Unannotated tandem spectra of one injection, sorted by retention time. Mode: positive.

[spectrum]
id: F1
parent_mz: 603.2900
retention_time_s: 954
275.2552 (I=266)
293.1568 (I=95)
455.0460 (I=66)
505.5277 (I=103)
545.8392 (I=76)
549.4531 (I=109)
566.8820 (I=107)
567.5961 (I=204)
584.4999 (I=86)
585.4313 (I=1000)

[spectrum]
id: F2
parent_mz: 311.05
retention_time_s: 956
114.0837 (I=71)
137.0826 (I=104)
138.9502 (I=84)
169.0939 (I=101)
195.0908 (I=96)
267.1468 (I=91)
275.2618 (I=600)
292.0158 (I=133)
293.1953 (I=1000)
295.1735 (I=78)

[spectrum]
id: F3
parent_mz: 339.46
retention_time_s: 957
210.9499 (I=11)
272.0755 (I=20)
275.2796 (I=56)
281.0807 (I=230)
281.8615 (I=19)
292.9382 (I=41)
307.7643 (I=11)
321.2357 (I=253)
330.2321 (I=1000)
330.8594 (I=110)

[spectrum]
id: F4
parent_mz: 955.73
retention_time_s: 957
765.8490 (I=92)
766.6094 (I=182)
767.5203 (I=196)
794.5460 (I=89)
868.5563 (I=1000)
869.6205 (I=876)
870.5999 (I=179)
896.5770 (I=483)
897.5813 (I=532)
898.6428 (I=129)

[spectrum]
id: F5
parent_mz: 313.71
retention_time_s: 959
148.9448 (I=256)
163.0278 (I=250)
167.1400 (I=96)
198.0482 (I=129)
204.8791 (I=1000)
237.7481 (I=239)
245.2229 (I=248)
275.2265 (I=436)
295.1584 (I=319)
296.2923 (I=117)

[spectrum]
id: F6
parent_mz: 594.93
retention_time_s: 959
384.4456 (I=203)
391.1678 (I=312)
395.7009 (I=206)
449.2850 (I=196)
459.1131 (I=437)
520.1454 (I=247)
523.3182 (I=437)
530.1379 (I=1000)
548.8403 (I=539)
577.3979 (I=709)

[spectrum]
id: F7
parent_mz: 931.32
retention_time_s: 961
563.2095 (I=407)
628.0360 (I=410)
642.2022 (I=354)
781.8353 (I=436)
859.4489 (I=406)
869.7894 (I=626)
895.0662 (I=1000)
912.3799 (I=339)
913.3605 (I=283)
914.2122 (I=524)

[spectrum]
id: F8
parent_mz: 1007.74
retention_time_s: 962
654.6211 (I=284)
767.5992 (I=452)
854.6304 (I=306)
894.7234 (I=272)
921.5262 (I=361)
961.6337 (I=1000)
962.6487 (I=522)
979.6290 (I=347)
989.6128 (I=446)
990.6243 (I=243)

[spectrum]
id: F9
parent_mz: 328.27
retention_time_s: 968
106.9664 (I=370)
132.9897 (I=738)
158.9958 (I=785)
173.0262 (I=753)
175.0886 (I=863)
182.1092 (I=366)
201.1347 (I=594)
218.9914 (I=405)
274.2363 (I=609)
292.2701 (I=1000)

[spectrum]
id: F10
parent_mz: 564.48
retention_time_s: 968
308.0799 (I=31)
324.3450 (I=22)
380.2516 (I=230)
381.2551 (I=42)
474.2676 (I=60)
492.2840 (I=157)
493.4106 (I=32)
528.4071 (I=49)
546.3671 (I=1000)
547.4589 (I=203)

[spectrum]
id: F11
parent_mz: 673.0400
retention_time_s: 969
504.4230 (I=476)
505.3839 (I=718)
510.7989 (I=475)
511.4793 (I=785)
586.4119 (I=595)
595.1158 (I=938)
624.9911 (I=435)
628.2281 (I=1000)
646.3198 (I=478)
655.4100 (I=994)

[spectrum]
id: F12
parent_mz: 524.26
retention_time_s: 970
167.1431 (I=89)
197.9828 (I=156)
223.2093 (I=278)
292.2004 (I=709)
302.1844 (I=541)
311.8557 (I=133)
320.1101 (I=1000)
434.1332 (I=772)
452.3339 (I=218)
506.3691 (I=964)

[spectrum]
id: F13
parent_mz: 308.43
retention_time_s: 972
113.9306 (I=64)
115.9325 (I=1000)
119.0009 (I=37)
133.1131 (I=77)
175.1210 (I=174)
193.1505 (I=127)
198.0115 (I=43)
212.1387 (I=125)
224.1733 (I=79)
262.1675 (I=257)

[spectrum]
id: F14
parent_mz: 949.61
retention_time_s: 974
579.4970 (I=342)
721.5660 (I=348)
794.3932 (I=429)
822.4722 (I=1000)
823.6146 (I=553)
863.5155 (I=392)
921.5223 (I=872)
922.6506 (I=377)
931.6074 (I=829)
932.6631 (I=545)

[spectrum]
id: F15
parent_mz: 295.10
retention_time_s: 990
106.9821 (I=38)
116.0246 (I=168)
151.0004 (I=41)
158.8883 (I=155)
179.1856 (I=33)
216.9981 (I=128)
226.7783 (I=54)
238.2511 (I=47)
259.2034 (I=84)
277.2188 (I=1000)

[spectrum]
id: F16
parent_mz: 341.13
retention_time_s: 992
129.0989 (I=364)
152.0749 (I=559)
213.1178 (I=535)
257.0654 (I=950)
273.2441 (I=871)
282.0916 (I=998)
295.1835 (I=418)
322.3243 (I=1000)
324.0382 (I=363)
332.2820 (I=600)

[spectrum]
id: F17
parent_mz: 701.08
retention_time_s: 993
277.1940 (I=69)
344.3178 (I=134)
362.1665 (I=1000)
391.2844 (I=61)
532.8679 (I=56)
539.5408 (I=33)
585.2579 (I=118)
647.4271 (I=55)
682.7714 (I=66)
683.4638 (I=280)

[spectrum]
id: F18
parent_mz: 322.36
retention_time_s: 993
109.0088 (I=51)
114.0004 (I=104)
115.9208 (I=1000)
119.0317 (I=54)
133.0047 (I=54)
147.0510 (I=54)
179.1719 (I=150)
189.1526 (I=230)
207.1609 (I=220)
276.2770 (I=201)

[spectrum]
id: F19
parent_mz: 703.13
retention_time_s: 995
344.3150 (I=139)
345.3375 (I=155)
362.1863 (I=1000)
363.1772 (I=988)

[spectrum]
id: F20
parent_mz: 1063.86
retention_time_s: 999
343.3156 (I=156)
500.3290 (I=253)
671.5578 (I=547)
722.2361 (I=97)
723.2657 (I=97)
724.3054 (I=1000)
877.2705 (I=180)
895.5360 (I=242)
939.5079 (I=177)
1003.3093 (I=103)

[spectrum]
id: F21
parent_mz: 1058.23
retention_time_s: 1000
531.3542 (I=40)
532.4753 (I=12)
549.1949 (I=58)
550.2677 (I=65)
681.7888 (I=14)
682.5481 (I=10)
699.3062 (I=52)
700.3940 (I=117)
717.4933 (I=727)
718.3468 (I=1000)

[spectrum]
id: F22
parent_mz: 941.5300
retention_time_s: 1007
564.5796 (I=70)
624.2748 (I=68)
639.4907 (I=62)
653.1897 (I=142)
782.6385 (I=122)
800.3353 (I=72)
810.5104 (I=76)
814.2526 (I=196)
923.0204 (I=63)
923.6262 (I=1000)

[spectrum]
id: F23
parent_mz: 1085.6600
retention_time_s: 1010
427.3064 (I=1000)
428.2739 (I=161)
746.0319 (I=144)
749.1910 (I=196)
893.1372 (I=128)
916.4340 (I=125)
917.3678 (I=106)
988.0593 (I=102)
1067.0376 (I=79)
1067.6982 (I=246)

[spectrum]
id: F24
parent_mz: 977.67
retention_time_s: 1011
808.5914 (I=344)
824.6072 (I=394)
846.5488 (I=368)
850.5293 (I=375)
891.5631 (I=836)
892.5422 (I=512)
949.5764 (I=906)
950.7061 (I=489)
959.6223 (I=1000)
960.6233 (I=479)

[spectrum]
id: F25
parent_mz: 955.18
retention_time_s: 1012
497.2105 (I=198)
580.4250 (I=264)
667.4479 (I=413)
775.4347 (I=1000)
776.4807 (I=458)
793.3832 (I=423)
814.4347 (I=603)
868.6212 (I=455)
896.4948 (I=252)
937.7264 (I=408)

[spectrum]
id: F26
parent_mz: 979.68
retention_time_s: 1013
809.5707 (I=260)
825.6002 (I=239)
847.5701 (I=270)
851.5560 (I=277)
892.6808 (I=510)
893.5449 (I=285)
950.5587 (I=916)
951.6967 (I=231)
960.5837 (I=1000)
961.6561 (I=263)

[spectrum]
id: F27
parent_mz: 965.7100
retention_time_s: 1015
593.4980 (I=303)
650.4283 (I=287)
736.5483 (I=411)
837.3726 (I=770)
878.6206 (I=546)
879.5652 (I=382)
936.5468 (I=1000)
937.6366 (I=309)
946.5582 (I=1000)
947.6077 (I=353)

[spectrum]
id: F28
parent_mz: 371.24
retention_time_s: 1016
159.9372 (I=118)
209.1387 (I=101)
221.1363 (I=45)
259.0585 (I=1000)
268.0849 (I=180)
290.7522 (I=149)
327.1417 (I=54)
335.3833 (I=325)
353.4368 (I=72)
356.1068 (I=189)

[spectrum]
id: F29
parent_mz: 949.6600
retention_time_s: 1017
526.5426 (I=326)
579.4609 (I=329)
593.4382 (I=1000)
602.3969 (I=283)
661.4792 (I=307)
679.5515 (I=755)
680.5073 (I=329)
822.5114 (I=761)
823.5233 (I=316)
931.4741 (I=313)

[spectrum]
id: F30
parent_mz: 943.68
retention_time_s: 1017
790.6829 (I=218)
812.6268 (I=277)
816.5677 (I=266)
842.7343 (I=238)
857.4685 (I=351)
858.5736 (I=256)
915.6801 (I=634)
916.6154 (I=266)
925.6083 (I=1000)
926.7043 (I=338)

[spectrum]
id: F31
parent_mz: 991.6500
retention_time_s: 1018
621.5916 (I=612)
780.5486 (I=301)
859.7728 (I=207)
864.4591 (I=916)
865.4703 (I=304)
905.5149 (I=1000)
906.5574 (I=404)
963.6025 (I=325)
964.6091 (I=192)
973.6093 (I=335)

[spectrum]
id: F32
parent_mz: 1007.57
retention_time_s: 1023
709.7275 (I=392)
710.4973 (I=1000)
711.5464 (I=393)
767.5142 (I=498)
850.5073 (I=459)
893.5997 (I=354)
901.5750 (I=358)
961.6093 (I=812)
962.6254 (I=401)
989.6362 (I=774)

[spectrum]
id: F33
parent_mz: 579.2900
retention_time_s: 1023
231.0289 (I=19)
249.0239 (I=41)
324.2209 (I=26)
341.1609 (I=130)
353.2410 (I=1000)
481.3322 (I=23)
487.1609 (I=15)
525.2324 (I=36)
560.4696 (I=76)
561.3072 (I=485)

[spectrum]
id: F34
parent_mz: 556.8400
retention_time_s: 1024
361.8423 (I=240)
411.4364 (I=230)
459.2448 (I=233)
469.2552 (I=559)
500.4419 (I=322)
520.4475 (I=210)
537.8094 (I=1000)
538.4761 (I=431)
539.5378 (I=488)
541.0826 (I=169)

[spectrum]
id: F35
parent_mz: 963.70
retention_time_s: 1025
526.4257 (I=267)
593.4630 (I=1000)
594.4653 (I=264)
616.4668 (I=245)
679.5620 (I=788)
680.5245 (I=258)
793.5231 (I=262)
820.5055 (I=267)
935.5446 (I=268)
945.5839 (I=254)

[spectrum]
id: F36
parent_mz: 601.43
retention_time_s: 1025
198.9839 (I=92)
253.0456 (I=32)
270.9306 (I=1000)
272.0874 (I=59)
289.1140 (I=42)
345.0560 (I=351)
346.0991 (I=42)
509.2841 (I=82)
583.2506 (I=110)
584.4008 (I=32)

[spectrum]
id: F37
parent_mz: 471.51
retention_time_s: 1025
134.0931 (I=137)
244.2982 (I=118)
313.0596 (I=106)
386.3586 (I=365)
390.7491 (I=199)
400.7874 (I=1000)
407.1326 (I=135)
407.7899 (I=355)
454.3331 (I=108)
455.7081 (I=169)

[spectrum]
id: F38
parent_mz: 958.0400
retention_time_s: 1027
579.5204 (I=93)
580.2641 (I=117)
654.4996 (I=91)
655.3783 (I=116)
741.4185 (I=70)
843.6769 (I=78)
844.3873 (I=89)
913.3600 (I=108)
939.4991 (I=1000)
940.3534 (I=63)

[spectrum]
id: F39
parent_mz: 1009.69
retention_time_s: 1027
711.5206 (I=912)
768.6696 (I=418)
851.5255 (I=385)
923.4934 (I=879)
962.6658 (I=946)
965.5669 (I=545)
981.5734 (I=614)
982.5012 (I=482)
990.6201 (I=1000)
991.5933 (I=721)

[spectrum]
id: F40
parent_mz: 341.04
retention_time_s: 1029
145.1267 (I=240)
207.2525 (I=142)
215.0670 (I=260)
221.2322 (I=183)
270.1543 (I=200)
298.8484 (I=166)
322.2063 (I=979)
323.2327 (I=1000)
325.1783 (I=274)
331.6655 (I=182)

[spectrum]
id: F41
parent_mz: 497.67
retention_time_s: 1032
244.0559 (I=386)
376.3968 (I=296)
389.4613 (I=377)
417.9406 (I=272)
431.9410 (I=999)
433.7877 (I=364)
455.3513 (I=210)
483.6642 (I=373)
488.3829 (I=1000)
489.0221 (I=765)

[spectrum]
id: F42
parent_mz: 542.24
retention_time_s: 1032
181.9506 (I=56)
184.1437 (I=95)
292.0868 (I=57)
302.2613 (I=671)
386.2725 (I=223)
410.2409 (I=161)
470.4268 (I=61)
506.1478 (I=262)
524.1974 (I=1000)
525.3015 (I=76)

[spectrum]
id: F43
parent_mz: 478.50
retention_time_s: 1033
334.2361 (I=30)
393.2269 (I=35)
397.6579 (I=93)
407.6585 (I=1000)
408.3589 (I=108)
414.7393 (I=383)
421.2205 (I=43)
422.0212 (I=31)
469.1830 (I=93)
469.8645 (I=44)

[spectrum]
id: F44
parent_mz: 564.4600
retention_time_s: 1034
308.1735 (I=148)
309.3426 (I=25)
324.2332 (I=54)
378.2944 (I=40)
380.2229 (I=545)
381.2487 (I=59)
492.3514 (I=1000)
493.4476 (I=323)
546.3591 (I=196)
547.5577 (I=28)

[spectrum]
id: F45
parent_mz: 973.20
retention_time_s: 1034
422.0995 (I=95)
495.4096 (I=99)
546.5460 (I=82)
652.2751 (I=89)
705.1388 (I=144)
845.5018 (I=126)
858.3718 (I=133)
860.3236 (I=79)
893.6447 (I=83)
954.5490 (I=1000)

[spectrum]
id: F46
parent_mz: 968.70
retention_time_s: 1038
490.1708 (I=84)
497.5871 (I=124)
580.4683 (I=88)
780.4929 (I=199)
807.3832 (I=86)
881.7533 (I=92)
882.5726 (I=1000)
883.5518 (I=428)
910.5295 (I=542)
911.7177 (I=234)

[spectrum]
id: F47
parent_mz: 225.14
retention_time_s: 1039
80.9198 (I=272)
115.1340 (I=98)
122.0228 (I=269)
123.0206 (I=184)
127.0087 (I=208)
141.0587 (I=294)
155.0322 (I=136)
160.9991 (I=115)
169.0186 (I=275)
207.1661 (I=1000)

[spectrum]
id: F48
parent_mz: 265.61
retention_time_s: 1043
83.0034 (I=149)
146.9967 (I=150)
165.0638 (I=253)
166.0804 (I=706)
192.1884 (I=244)
205.2183 (I=272)
207.1327 (I=343)
210.1660 (I=1000)
225.1426 (I=552)
247.0591 (I=374)

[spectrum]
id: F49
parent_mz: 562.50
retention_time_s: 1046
308.2059 (I=153)
324.2406 (I=36)
376.2825 (I=51)
380.2303 (I=545)
381.2183 (I=72)
472.3996 (I=91)
490.3369 (I=1000)
491.3723 (I=185)
544.3793 (I=390)
545.4088 (I=115)

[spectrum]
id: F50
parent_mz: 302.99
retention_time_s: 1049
90.9034 (I=344)
133.1527 (I=435)
147.0301 (I=1000)
164.0569 (I=382)
173.0335 (I=433)
242.2824 (I=420)
256.2359 (I=612)
266.2753 (I=763)
274.8450 (I=259)
285.1711 (I=779)

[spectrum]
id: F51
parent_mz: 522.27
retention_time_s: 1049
193.0995 (I=495)
290.0218 (I=953)
302.2184 (I=82)
318.0577 (I=1000)
397.3817 (I=21)
431.4582 (I=44)
432.1743 (I=809)
503.7796 (I=60)
504.4088 (I=54)
511.4069 (I=18)

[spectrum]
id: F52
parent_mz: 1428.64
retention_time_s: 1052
421.7562 (I=161)
893.7809 (I=627)
1079.5872 (I=424)
1122.3353 (I=234)
1162.9254 (I=347)
1251.3555 (I=428)
1254.6934 (I=1000)
1356.6447 (I=367)
1368.8337 (I=247)
1391.8652 (I=257)

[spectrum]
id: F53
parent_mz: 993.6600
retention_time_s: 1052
861.7384 (I=348)
865.6022 (I=317)
906.6108 (I=685)
907.6083 (I=412)
964.6317 (I=641)
965.6483 (I=431)
966.6526 (I=307)
974.6689 (I=363)
975.6443 (I=1000)
976.7288 (I=357)

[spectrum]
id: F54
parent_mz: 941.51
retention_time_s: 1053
505.4450 (I=53)
649.4373 (I=51)
667.5229 (I=59)
675.3227 (I=72)
771.4779 (I=61)
810.6068 (I=135)
814.4220 (I=209)
828.2870 (I=319)
897.3500 (I=55)
923.6394 (I=1000)

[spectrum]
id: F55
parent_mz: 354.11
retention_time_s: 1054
140.0039 (I=220)
163.9359 (I=257)
175.1667 (I=830)
293.9948 (I=1000)
308.2495 (I=521)
310.1517 (I=335)
319.3196 (I=214)
321.8773 (I=342)
325.6939 (I=296)
336.3992 (I=730)

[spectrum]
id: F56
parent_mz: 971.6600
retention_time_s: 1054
642.3578 (I=128)
783.4722 (I=124)
801.3971 (I=154)
840.5583 (I=124)
857.3506 (I=228)
858.1398 (I=142)
884.5603 (I=599)
912.5974 (I=245)
952.7396 (I=690)
953.6356 (I=1000)

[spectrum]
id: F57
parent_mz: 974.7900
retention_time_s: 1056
497.5777 (I=1000)
586.4692 (I=961)
712.6053 (I=348)
816.6608 (I=418)
847.5836 (I=389)
848.5582 (I=345)
859.7977 (I=470)
889.7981 (I=537)
905.8398 (I=356)
956.3903 (I=544)

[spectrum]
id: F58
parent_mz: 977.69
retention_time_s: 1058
838.6492 (I=288)
850.5870 (I=289)
860.5862 (I=280)
876.6324 (I=444)
891.5623 (I=384)
905.5160 (I=500)
949.5870 (I=1000)
950.5892 (I=475)
959.6180 (I=477)
960.7382 (I=267)

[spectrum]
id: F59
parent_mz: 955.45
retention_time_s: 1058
483.2244 (I=89)
501.4354 (I=48)
578.1973 (I=209)
635.6527 (I=90)
653.4053 (I=184)
814.3004 (I=70)
828.4325 (I=123)
842.3489 (I=70)
911.3817 (I=182)
937.5543 (I=1000)

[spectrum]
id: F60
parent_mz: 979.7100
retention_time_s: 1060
839.6370 (I=284)
851.5950 (I=299)
877.7222 (I=412)
892.6233 (I=578)
906.5990 (I=468)
907.6227 (I=305)
950.6217 (I=1000)
951.5931 (I=635)
960.5803 (I=657)
961.6500 (I=302)

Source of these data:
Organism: Okeania plumata
Instrument: LTQ Advantage Max spectrometer
Run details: method: LTQ Advantage Max; material: cyanobacteria
Title: Cyanobacteria, Okeania plumata
Repository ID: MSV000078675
